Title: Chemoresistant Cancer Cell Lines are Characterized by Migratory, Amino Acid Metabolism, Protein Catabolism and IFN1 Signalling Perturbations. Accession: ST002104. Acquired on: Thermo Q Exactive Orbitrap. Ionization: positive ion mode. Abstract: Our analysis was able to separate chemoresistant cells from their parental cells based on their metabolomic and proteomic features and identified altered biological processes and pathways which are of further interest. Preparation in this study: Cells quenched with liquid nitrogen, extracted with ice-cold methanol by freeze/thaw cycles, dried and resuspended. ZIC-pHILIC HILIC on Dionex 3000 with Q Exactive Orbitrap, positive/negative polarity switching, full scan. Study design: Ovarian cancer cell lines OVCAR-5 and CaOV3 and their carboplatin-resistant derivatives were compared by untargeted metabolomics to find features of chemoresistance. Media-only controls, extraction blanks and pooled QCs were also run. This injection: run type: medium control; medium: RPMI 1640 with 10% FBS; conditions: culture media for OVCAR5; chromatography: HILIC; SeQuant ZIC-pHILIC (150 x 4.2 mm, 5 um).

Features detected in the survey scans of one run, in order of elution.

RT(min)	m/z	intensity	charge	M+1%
0.11	144.9598	2.5e6	-	-
0.12	145.0070	1.0e6	-	-
0.23	212.1057	5.4e5	-	-
0.23	144.1034	5.3e5	-	-
0.25	114.0914	4.7e5	-	-
0.26	421.0550	5.9e5	-	-
0.28	235.8742	4.8e5	-	-
0.29	463.6824	6.0e5	-	-
0.31	351.7519	8.2e5	-	-
0.31	233.9464	5.9e5	-	-
0.34	144.9623	3.1e6	-	-
0.34	146.9600	1.4e6	-	-
0.34	341.7640	1.4e6	-	-
0.34	235.9451	5.8e5	-	-
0.34	376.7474	5.5e5	-	-
0.35	233.9239	8.8e5	-	-
0.35	331.2540	5.7e5	-	-
0.35	597.6389	4.9e5	-	-
0.35	244.7901	4.7e5	-	-
0.37	146.9316	7.0e5	-	-
0.37	419.0563	6.6e5	-	-
0.38	145.0073	9.4e5	-	-
0.40	287.8150	5.9e5	-	-
0.41	192.1385	4.9e5	-	-
0.43	105.9574	4.9e5	-	-
0.44	146.9616	1.1e6	-	-
0.46	249.1846	7.7e5	-	-
0.46	132.1019	5.3e5	-	-
0.46	680.5713	4.8e5	-	-
0.47	463.6821	5.2e5	-	-
0.49	224.1281	5.7e5	-	-
0.49	335.8088	5.2e5	-	-
0.50	227.1875	6.7e5	-	-
0.50	461.6845	5.0e5	-	-
0.52	239.1390	5.2e5	-	-
0.53	145.0043	3.0e6	-	-
0.53	147.0029	1.3e6	-	-
0.53	226.9125	5.7e5	-	-
0.53	212.1057	5.0e5	-	-
0.55	329.8451	5.0e5	-	-
0.57	144.1024	8.7e5	-	-
0.57	374.2366	5.1e5	-	-
0.61	418.7767	7.0e5	-	-
0.63	217.1073	5.5e5	-	-
0.63	376.7478	5.4e5	-	-
0.64	147.0004	1.4e6	-	-
0.64	146.9643	7.2e5	-	-
0.66	144.9617	1.9e6	-	-
0.66	250.1185	5.5e5	-	-
0.66	279.1594	5.1e5	-	-
0.67	419.0566	7.9e5	-	-
0.67	374.2365	5.2e5	-	-
0.70	146.9603	8.8e5	-	-
0.70	147.0291	6.8e5	-	-
0.70	682.5737	5.3e5	-	-
0.79	144.9666	2.3e6	-	-
0.79	151.0967	5.5e5	-	-
0.79	146.9562	5.5e5	-	-
0.81	331.2541	6.8e5	-	-
0.81	215.0354	6.1e5	-	-
0.84	235.9378	8.9e5	-	-
0.85	209.1649	6.1e5	-	-
0.85	326.8231	5.8e5	-	-
0.85	682.5742	5.5e5	-	-
0.85	331.8129	5.3e5	-	-
0.88	680.5710	6.6e5	-	-
0.90	226.9126	7.3e5	-	-
0.91	421.0545	7.4e5	-	-
0.93	145.0260	1.5e6	-	-
0.93	422.7442	6.2e5	-	-
0.93	249.1849	5.7e5	-	-
0.95	461.6840	6.4e5	-	-
0.96	146.9315	7.0e5	-	-
0.98	227.1875	6.4e5	-	-
0.98	501.7154	5.5e5	-	-
1.01	144.9666	2.3e6	-	-
1.01	256.0590	6.8e5	-	-
1.01	215.0353	6.1e5	-	-
1.01	129.9579	5.3e5	-	-
1.02	599.4018	6.6e5	-	-
1.02	463.6818	5.8e5	-	-
1.07	597.6398	5.4e5	-	-
1.14	144.9645	2.1e6	-	-
1.14	217.1072	4.8e5	-	-
1.17	331.2539	4.7e5	-	-
1.19	233.9391	9.5e5	-	-
1.22	144.9617	3.1e6	-	-
1.22	146.9596	1.5e6	-	-
1.22	114.0915	5.4e5	-	-
1.22	235.8729	4.7e5	-	-
1.23	147.0042	1.3e6	-	-
1.23	144.9552	9.4e5	-	-
1.23	376.7475	5.6e5	-	-
1.23	151.0966	4.7e5	-	-
1.27	145.0072	2.0e6	-	-
1.27	682.5745	4.9e5	-	-
1.28	233.9240	1.0e6	-	-
1.28	215.0354	9.8e5	-	-
1.28	224.1281	6.5e5	-	-
1.30	104.0706	6.1e5	-	-
1.30	227.1875	5.6e5	-	-
1.31	146.9996	1.3e6	-	-
1.31	326.8232	5.9e5	-	-
1.31	239.1387	5.5e5	-	-
1.33	168.0687	6.4e5	-	-
1.33	340.2811	6.1e5	-	-
1.33	250.0508	4.8e5	-	-
1.34	287.8150	6.2e5	-	-
1.36	144.9345	1.5e6	-	-
1.36	145.0255	1.3e6	-	-
1.37	419.0565	7.3e5	-	-
1.40	145.8696	6.4e5	-	-
1.40	249.1849	5.4e5	-	-
1.42	212.1056	6.3e5	-	-
1.42	129.9579	5.3e5	-	-
1.43	421.0548	6.6e5	-	-
1.43	331.8129	6.3e5	-	-
1.43	212.0846	5.9e5	-	-
1.45	233.9337	7.9e5	-	-
1.45	226.9126	6.7e5	-	-
1.45	144.1027	6.0e5	-	-
1.45	331.2543	4.9e5	-	-
1.45	130.1590	4.8e5	-	-
1.46	144.9632	3.0e6	-	-
1.46	146.9621	1.3e6	-	-
1.46	195.1230	7.3e5	-	-
1.48	146.9318	7.6e5	-	-
1.48	192.1385	7.0e5	-	-
1.51	279.1592	5.9e5	-	-
1.55	418.7767	5.8e5	-	-
1.55	326.8232	5.2e5	-	-
1.57	147.0000	1.8e6	-	-
1.57	724.5688	7.2e5	-	-
1.60	250.0513	5.5e5	-	-
1.61	144.9665	2.9e6	-	-
1.61	146.9642	1.3e6	-	-
1.61	144.1033	4.8e5	-	-
1.66	256.0589	7.1e5	-	-
1.66	351.7521	4.8e5	-	-
1.71	144.9611	3.1e6	-	-
1.71	250.0513	5.0e5	-	-
1.72	146.9588	1.4e6	-	-
1.72	151.0967	4.8e5	-	-
1.75	329.8453	7.8e5	-	-
1.75	233.8704	5.5e5	-	-
1.75	463.6823	5.1e5	-	-
1.77	146.9996	2.1e6	-	-
1.77	235.9517	6.4e5	-	-
1.77	235.8688	5.3e5	-	-
1.78	507.7097	4.7e5	-	-
1.80	472.3765	8.4e5	-	-
1.81	145.8687	8.1e5	-	-
1.81	421.0548	6.1e5	-	-
1.83	351.7518	7.0e5	-	-
1.84	461.6840	6.3e5	-	-
1.84	335.8089	5.9e5	-	-
1.84	193.0946	5.7e5	-	-
1.86	132.1019	7.1e5	-	-
1.86	326.8233	6.2e5	-	-
1.87	146.9737	7.3e5	-	-
1.87	123.0551	5.5e5	-	-
1.89	233.9392	9.5e5	-	-
1.89	227.1875	6.7e5	-	-
1.89	239.1388	5.5e5	-	-
1.90	235.9376	8.5e5	-	-
1.90	209.1648	6.7e5	-	-
1.90	422.7442	6.5e5	-	-
1.90	114.0914	4.8e5	-	-
1.90	194.1176	4.7e5	-	-
1.92	233.9240	1.1e6	-	-
1.92	168.0688	1.1e6	-	-
1.92	130.1591	5.1e5	-	-
1.92	331.1272	5.0e5	-	-
1.93	144.9378	1.7e6	-	-
1.93	145.0075	9.3e5	-	-
1.93	331.8129	5.4e5	-	-
1.95	144.9341	1.2e6	-	-
1.95	227.1841	5.1e5	-	-
1.96	276.7278	1.1e6	-	-
1.96	147.0286	8.3e5	-	-
1.96	418.7775	5.0e5	-	-
1.99	331.2539	7.5e5	-	-
2.03	100.1122	6.2e5	-	-
2.04	144.9666	2.6e6	-	-
2.04	146.9641	1.1e6	-	-
2.04	233.9533	7.3e5	-	-
2.04	235.8680	5.3e5	-	-
2.06	168.9460	5.6e5	-	-
2.07	326.8232	5.2e5	-	-
2.09	144.9603	3.0e6	-	-
2.09	146.9579	1.5e6	-	-
2.10	146.9995	2.1e6	-	-
2.15	193.0948	5.9e5	-	-
2.15	684.5743	5.4e5	-	-
2.15	129.9580	5.3e5	-	-
2.19	146.9609	1.8e6	-	-
2.19	233.9596	6.4e5	-	-
2.19	224.1280	5.5e5	-	-
2.25	233.9240	1.3e6	-	-
2.27	144.9595	2.9e6	-	-
